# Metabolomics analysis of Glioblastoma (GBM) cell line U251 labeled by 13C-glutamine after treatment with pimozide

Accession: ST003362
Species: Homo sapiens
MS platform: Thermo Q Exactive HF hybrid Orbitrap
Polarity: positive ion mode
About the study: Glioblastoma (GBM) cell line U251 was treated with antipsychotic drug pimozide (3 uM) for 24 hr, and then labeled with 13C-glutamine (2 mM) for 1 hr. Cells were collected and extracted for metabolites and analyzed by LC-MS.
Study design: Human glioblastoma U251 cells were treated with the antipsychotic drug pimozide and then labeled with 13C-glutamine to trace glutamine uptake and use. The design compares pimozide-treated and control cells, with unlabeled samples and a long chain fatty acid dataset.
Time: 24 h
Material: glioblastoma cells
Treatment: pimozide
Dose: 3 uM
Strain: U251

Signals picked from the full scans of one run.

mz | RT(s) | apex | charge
123.079 | 91 | 9.8e6 | 1
85.039 | 91 | 5.5e6 | 1
82.052 | 91 | 3.5e6 | 1
84.055 | 91 | 2.7e6 | 1
81.044 | 91 | 4.5e6 | 1
136.061 | 92 | 1.6e7 | 1
114.066 | 92 | 2.5e6 | -
112.966 | 92 | 1.7e6 | -
98.512 | 92 | 3.0e7 | -
113.963 | 92 | 1.7e7 | 1
155.974 | 92 | 7.3e6 | 1
233.988 | 92 | 5.1e6 | -
229.974 | 92 | 4.6e6 | 1
172.956 | 92 | 3.6e6 | 1
87.004 | 92 | 2.9e6 | -
161.024 | 92 | 2.5e6 | -
157.010 | 92 | 2.2e6 | -
97.514 | 92 | 1.9e6 | -
99.013 | 92 | 1.8e6 | -
133.926 | 92 | 1.5e6 | -
118.086 | 92 | 4.2e7 | 1
101.059 | 92 | 5.9e6 | 1
183.006 | 92 | 5.5e6 | -
109.101 | 92 | 4.0e6 | 1
100.075 | 92 | 3.6e6 | 1
194.048 | 92 | 2.9e6 | 1
194.103 | 92 | 2.9e6 | -
203.223 | 92 | 2.4e6 | -
162.076 | 92 | 2.2e6 | -
192.032 | 92 | 1.5e6 | -
116.070 | 92 | 2.1e7 | 1
153.077 | 92 | 9.5e6 | -
121.087 | 92 | 9.1e6 | -
98.984 | 92 | 6.6e6 | -
198.087 | 92 | 6.0e6 | 1
133.059 | 92 | 5.6e6 | -
60.044 | 92 | 5.5e6 | -
174.033 | 92 | 5.4e6 | 1
178.992 | 92 | 5.0e6 | 1
273.167 | 92 | 2.6e6 | 1
120.065 | 92 | 2.4e6 | -
104.107 | 92 | 9.1e6 | -
212.043 | 92 | 2.2e6 | -
265.111 | 92 | 1.7e7 | 1
132.076 | 92 | 6.7e7 | 1
84.081 | 92 | 3.9e6 | 1
82.537 | 92 | 1.5e6 | -
324.058 | 93 | 2.9e7 | 1
152.093 | 93 | 8.8e6 | -
164.037 | 93 | 6.6e6 | 1
146.027 | 93 | 6.1e6 | 1
100.021 | 93 | 1.9e6 | -
88.058 | 93 | 1.4e6 | -
346.040 | 93 | 8.1e6 | 1
135.066 | 93 | 6.7e6 | -
206.102 | 93 | 2.1e6 | 1
129.065 | 93 | 1.9e6 | -
368.021 | 93 | 1.7e6 | 1
216.097 | 93 | 6.7e6 | 1
112.050 | 93 | 3.6e6 | 1
306.048 | 93 | 1.3e7 | 1
328.029 | 93 | 4.4e6 | 1
90.976 | 93 | 1.6e6 | -
156.102 | 93 | 2.6e6 | 1
128.070 | 93 | 1.8e6 | 1
258.109 | 93 | 2.6e6 | -
184.073 | 93 | 1.4e6 | -
131.118 | 94 | 3.6e7 | 1
335.063 | 94 | 8.5e6 | 1
126.066 | 94 | 6.8e6 | 1
171.076 | 94 | 3.7e6 | 1
428.035 | 94 | 2.0e7 | 1
114.091 | 94 | 9.0e6 | 1
450.017 | 94 | 7.2e6 | 1
471.999 | 94 | 2.1e6 | 1
146.092 | 94 | 1.5e6 | -
274.186 | 94 | 1.6e6 | 1
202.070 | 95 | 3.2e6 | -
180.088 | 95 | 1.9e6 | -
182.056 | 95 | 2.3e6 | 1
173.092 | 95 | 3.3e6 | 1
306.129 | 95 | 2.0e6 | 1
157.083 | 95 | 1.6e6 | -
80.948 | 96 | 2.7e6 | -
222.112 | 96 | 1.6e6 | 1
219.097 | 96 | 7.5e6 | 1
187.107 | 96 | 1.7e6 | -
134.117 | 96 | 1.5e6 | 1
165.113 | 96 | 1.5e6 | -
148.060 | 97 | 5.3e6 | -
192.024 | 97 | 4.0e6 | 1
61.028 | 97 | 2.1e6 | -
170.117 | 97 | 1.5e6 | -
156.070 | 97 | 1.4e6 | 2
188.074 | 97 | 5.2e7 | 1
155.072 | 97 | 3.7e7 | 2
170.063 | 97 | 1.1e7 | 1
309.137 | 97 | 3.1e8 | 1
185.128 | 97 | 1.4e7 | 2
122.071 | 97 | 4.7e6 | 1
100.075 | 97 | 2.7e6 | -
80.948 | 97 | 1.9e6 | -
146.117 | 97 | 1.8e7 | 1
508.002 | 97 | 1.6e6 | -
369.248 | 97 | 8.7e6 | 1
214.064 | 97 | 6.1e6 | 1
287.243 | 97 | 5.1e6 | 1
129.102 | 97 | 2.2e6 | -
523.997 | 97 | 1.7e6 | 1
235.996 | 97 | 1.4e6 | -
192.032 | 98 | 9.7e6 | 1
228.097 | 98 | 9.6e6 | 1
162.050 | 98 | 3.2e6 | -
243.157 | 98 | 2.4e6 | -
163.053 | 98 | 1.5e6 | -
229.118 | 98 | 1.2e7 | 1
194.048 | 98 | 8.9e6 | 1
255.097 | 98 | 6.1e6 | -
245.113 | 98 | 4.7e6 | -
277.102 | 98 | 3.9e6 | -
266.074 | 98 | 3.9e6 | 1
285.155 | 98 | 3.5e6 | -
287.136 | 98 | 3.3e6 | -
282.119 | 98 | 2.8e6 | -
118.086 | 98 | 8.8e8 | 1
72.081 | 98 | 2.1e8 | 1
160.133 | 98 | 1.7e7 | 1
79.021 | 98 | 1.1e7 | -
219.133 | 98 | 4.0e6 | -
176.037 | 98 | 3.6e6 | -
156.101 | 98 | 2.5e6 | -
119.083 | 98 | 2.4e6 | -
686.093 | 98 | 2.2e6 | 1
348.069 | 98 | 2.0e6 | -
372.544 | 98 | 1.6e6 | -
161.037 | 98 | 1.4e6 | -
112.050 | 98 | 3.9e7 | 1
244.092 | 98 | 3.6e7 | 1
664.114 | 98 | 2.6e7 | 1
146.092 | 98 | 2.5e7 | 1
167.092 | 98 | 2.3e7 | 1
136.061 | 98 | 2.1e7 | 1
332.561 | 98 | 2.0e7 | 2
130.086 | 98 | 1.7e7 | 1
487.177 | 98 | 1.1e7 | 1
158.117 | 98 | 5.8e6 | 1
141.065 | 98 | 5.2e6 | -
224.127 | 98 | 3.0e6 | -
186.112 | 98 | 2.1e6 | -
371.112 | 98 | 1.9e6 | -
176.055 | 98 | 1.8e6 | -
189.123 | 98 | 1.5e6 | -
204.123 | 98 | 1.8e8 | 1
146.027 | 98 | 5.2e7 | 1
157.097 | 98 | 6.7e6 | -
178.086 | 98 | 4.6e6 | -
168.065 | 98 | 4.2e6 | -
361.183 | 98 | 3.4e6 | -
551.176 | 98 | 3.1e6 | 1
189.087 | 98 | 3.0e6 | -
162.113 | 98 | 3.0e6 | -
100.021 | 98 | 3.0e6 | -
203.138 | 98 | 2.5e6 | -
102.055 | 98 | 2.5e6 | -
329.144 | 98 | 2.4e6 | -
251.069 | 98 | 2.3e6 | -
471.182 | 98 | 1.5e6 | -
150.058 | 98 | 2.1e8 | 1
133.031 | 98 | 5.0e7 | 1
104.053 | 98 | 9.8e6 | -
256.086 | 98 | 7.5e6 | -
229.201 | 98 | 3.7e6 | -
556.191 | 98 | 2.2e6 | -
484.275 | 98 | 1.5e6 | -
308.090 | 99 | 5.0e8 | 1
313.107 | 99 | 3.7e8 | 1
620.189 | 99 | 2.2e7 | 1
311.101 | 99 | 1.4e7 | -
615.172 | 99 | 1.4e7 | 1
312.104 | 99 | 1.2e7 | -
625.205 | 99 | 7.4e6 | 1
179.048 | 99 | 3.9e6 | -
637.154 | 99 | 3.9e6 | -
647.188 | 99 | 1.7e6 | -
642.170 | 99 | 5.2e6 | 1
336.091 | 99 | 2.1e6 | -
148.042 | 99 | 2.4e7 | 1
335.089 | 99 | 3.0e7 | -
88.112 | 99 | 1.4e6 | -
330.072 | 99 | 4.2e7 | 1
346.045 | 99 | 4.3e6 | 1
351.062 | 99 | 3.1e6 | -
242.641 | 99 | 2.4e6 | -
184.073 | 99 | 2.4e6 | -
258.109 | 100 | 4.9e6 | -
352.053 | 100 | 4.8e6 | 1
357.070 | 100 | 3.6e6 | 1
121.087 | 100 | 3.1e6 | -
194.117 | 100 | 2.0e6 | -
257.053 | 100 | 1.6e6 | -
156.138 | 100 | 1.5e6 | -
219.097 | 100 | 5.8e6 | 1
215.125 | 100 | 1.8e6 | 1
129.066 | 100 | 1.4e6 | -
132.076 | 100 | 2.4e7 | -
241.079 | 100 | 7.2e6 | 1
80.948 | 101 | 2.0e6 | -
102.091 | 102 | 2.7e6 | 1
123.055 | 103 | 1.1e7 | 1
136.073 | 103 | 5.1e6 | 1
114.091 | 104 | 4.7e8 | 1
227.175 | 104 | 1.6e7 | 1
236.998 | 104 | 1.7e6 | -
100.075 | 115 | 2.0e6 | -
282.119 | 117 | 1.7e6 | -
130.159 | 124 | 2.9e8 | -
88.112 | 124 | 1.7e6 | 1
131.162 | 124 | 2.5e7 | -
195.122 | 125 | 2.7e6 | 1
79.021 | 125 | 2.1e6 | -
79.021 | 128 | 4.1e6 | -
146.092 | 129 | 1.9e6 | -
149.023 | 132 | 2.8e6 | 1
173.078 | 132 | 2.6e6 | 1
223.094 | 132 | 1.9e6 | 1
151.096 | 132 | 2.3e6 | 1
209.078 | 133 | 1.6e6 | 1
272.221 | 133 | 2.2e6 | 1
123.055 | 134 | 2.5e7 | 1
150.058 | 134 | 1.1e7 | 1
133.031 | 134 | 2.7e6 | 1
509.355 | 136 | 2.1e6 | 1
244.190 | 136 | 4.4e7 | 1
226.180 | 136 | 3.0e7 | 1
266.172 | 136 | 2.3e7 | 1
282.146 | 136 | 4.8e6 | 1
244.092 | 138 | 1.5e6 | -
112.050 | 140 | 1.5e6 | 1
146.027 | 141 | 2.9e6 | -
61.028 | 141 | 2.3e6 | 1
148.042 | 142 | 1.8e6 | -
204.123 | 142 | 1.2e7 | -
129.052 | 144 | 2.3e6 | 1
212.164 | 144 | 5.9e6 | 1
252.156 | 144 | 4.7e6 | 1
230.174 | 145 | 6.4e6 | 1
246.169 | 145 | 3.4e6 | 1
198.148 | 146 | 6.0e6 | 1
216.159 | 146 | 4.6e6 | 1
238.141 | 146 | 4.6e6 | 1
257.099 | 148 | 1.6e6 | -
308.090 | 149 | 2.9e7 | 1
313.107 | 149 | 2.1e7 | 1
330.072 | 149 | 4.4e6 | 1
335.089 | 149 | 3.1e6 | 1
122.096 | 149 | 1.7e6 | -
232.154 | 151 | 3.0e6 | 1
170.081 | 152 | 1.3e7 | -
156.076 | 152 | 4.2e6 | -
132.102 | 207 | 1.2e8 | 1
86.096 | 207 | 2.2e7 | 1
182.081 | 209 | 5.0e7 | 1
165.054 | 209 | 7.8e6 | 1
136.075 | 209 | 7.7e6 | 1
123.044 | 209 | 2.9e6 | -
119.049 | 209 | 1.5e6 | 1
322.076 | 213 | 1.0e7 | -
344.057 | 213 | 2.3e6 | 1
156.076 | 221 | 6.0e6 | 1
170.081 | 224 | 2.1e7 | 1
152.070 | 224 | 1.4e6 | -
132.101 | 228 | 1.4e8 | 1
86.096 | 236 | 2.2e7 | 1
349.117 | 243 | 2.0e6 | -
182.081 | 249 | 4.3e7 | -
165.054 | 250 | 6.7e6 | -
136.075 | 250 | 6.5e6 | -
123.044 | 250 | 2.4e6 | -
183.084 | 251 | 4.4e6 | 1
130.159 | 254 | 2.8e8 | 1
88.112 | 254 | 1.5e6 | 1
309.591 | 254 | 2.0e6 | -
246.152 | 255 | 4.1e6 | 1
618.173 | 255 | 1.4e6 | -
307.082 | 255 | 1.4e6 | -
176.037 | 257 | 3.4e6 | -
246.169 | 257 | 1.8e7 | 1
230.247 | 258 | 1.7e6 | 1
244.154 | 258 | 1.8e6 | 1
232.154 | 258 | 7.5e7 | 1
234.160 | 258 | 2.4e7 | 1
122.096 | 258 | 1.7e7 | 1
274.274 | 258 | 2.4e6 | 1
218.138 | 260 | 4.9e7 | 1
102.127 | 264 | 1.8e7 | 1
246.152 | 264 | 1.9e6 | 1
322.076 | 268 | 7.7e6 | -
344.058 | 268 | 1.5e6 | -
160.133 | 268 | 1.5e6 | -
104.107 | 269 | 5.6e8 | 1
105.104 | 269 | 2.2e6 | -
204.123 | 269 | 2.3e6 | 1
146.027 | 270 | 1.0e7 | -
786.596 | 276 | 4.1e6 | 1
758.564 | 276 | 4.5e6 | 1
760.579 | 276 | 9.5e6 | 1
86.096 | 276 | 1.5e6 | -
730.534 | 276 | 1.5e6 | 1
732.550 | 277 | 4.3e6 | 1
734.563 | 278 | 1.9e6 | 1
61.028 | 282 | 7.5e6 | 1
575.284 | 284 | 4.3e6 | 1
592.312 | 284 | 1.8e6 | 1
636.341 | 284 | 1.4e6 | 1
290.268 | 285 | 1.4e6 | 1
190.089 | 285 | 2.5e6 | 1
703.571 | 285 | 1.6e6 | 1
298.096 | 286 | 6.0e6 | 1
242.099 | 288 | 9.9e7 | 1
461.210 | 288 | 3.7e7 | 1
258.073 | 288 | 9.2e6 | 1
202.107 | 288 | 8.4e6 | 1
220.117 | 289 | 5.8e8 | 1
184.096 | 289 | 3.0e6 | 1
524.370 | 291 | 6.3e6 | 1
522.355 | 291 | 5.8e6 | 1
496.339 | 292 | 9.1e6 | 1
263.084 | 297 | 2.0e6 | 1
252.109 | 297 | 6.0e6 | -
218.138 | 301 | 1.9e6 | 1
135.066 | 303 | 1.5e6 | -
102.127 | 308 | 2.6e6 | -
355.062 | 308 | 2.1e6 | 1
162.058 | 308 | 1.8e6 | 1
349.116 | 309 | 1.6e6 | 1
258.108 | 311 | 3.4e6 | 1
60.044 | 316 | 3.1e6 | -
268.103 | 317 | 1.0e8 | 1
136.061 | 317 | 3.7e6 | 1
204.123 | 317 | 1.8e7 | 1
207.112 | 323 | 2.2e6 | 1
173.128 | 329 | 2.2e6 | -
136.061 | 333 | 3.5e7 | 1
148.042 | 334 | 7.9e6 | 1
137.046 | 343 | 6.7e6 | 1
291.069 | 343 | 4.1e6 | 1
307.043 | 343 | 2.0e6 | 1
269.088 | 343 | 2.9e6 | 1
212.053 | 344 | 2.3e6 | 1
158.117 | 346 | 1.4e6 | 1
107.049 | 348 | 1.6e6 | 1
149.059 | 348 | 1.5e6 | -
166.086 | 348 | 2.9e8 | 1
120.080 | 348 | 1.2e8 | 1
103.054 | 348 | 1.1e7 | 1
131.049 | 348 | 2.7e6 | 1
188.068 | 349 | 1.5e6 | -
202.180 | 350 | 4.8e6 | -
146.117 | 352 | 8.9e6 | -
351.184 | 353 | 2.1e6 | 1
185.165 | 354 | 4.0e6 | -
132.101 | 355 | 2.9e8 | 1
86.096 | 355 | 4.0e7 | 1
228.099 | 357 | 2.0e6 | 1
776.414 | 357 | 2.0e6 | 2
168.065 | 358 | 1.9e6 | -
205.097 | 360 | 4.4e7 | 1
188.070 | 360 | 2.5e7 | 1
409.186 | 360 | 1.5e6 | 1
243.052 | 360 | 1.8e6 | 1
176.139 | 361 | 3.1e6 | 1
118.086 | 361 | 1.5e8 | 1
132.102 | 363 | 2.3e8 | 1
86.096 | 363 | 4.4e7 | 1
219.097 | 364 | 1.7e6 | -
137.071 | 365 | 1.9e7 | 1
105.110 | 366 | 2.5e6 | -
244.079 | 366 | 2.0e6 | 1
204.086 | 366 | 1.4e6 | 1
104.107 | 367 | 4.5e7 | -
167.092 | 367 | 9.1e6 | 1
134.027 | 368 | 8.2e6 | 1
223.107 | 369 | 1.5e6 | -
306.080 | 370 | 3.2e6 | -
133.031 | 370 | 2.1e7 | -
150.058 | 370 | 9.4e7 | 1
284.098 | 370 | 1.2e7 | 1
104.053 | 370 | 4.4e6 | 1
322.054 | 370 | 3.9e6 | 1
148.042 | 374 | 1.8e6 | -
172.144 | 376 | 3.8e6 | 1
221.092 | 376 | 3.3e6 | 1
320.188 | 377 | 2.1e7 | 1
160.598 | 377 | 1.4e7 | 2
161.596 | 377 | 4.5e6 | 2
309.591 | 378 | 1.6e6 | -
170.092 | 378 | 3.0e6 | 1
130.086 | 380 | 4.3e6 | 1
170.081 | 380 | 7.9e7 | 1
152.070 | 380 | 5.7e6 | 1
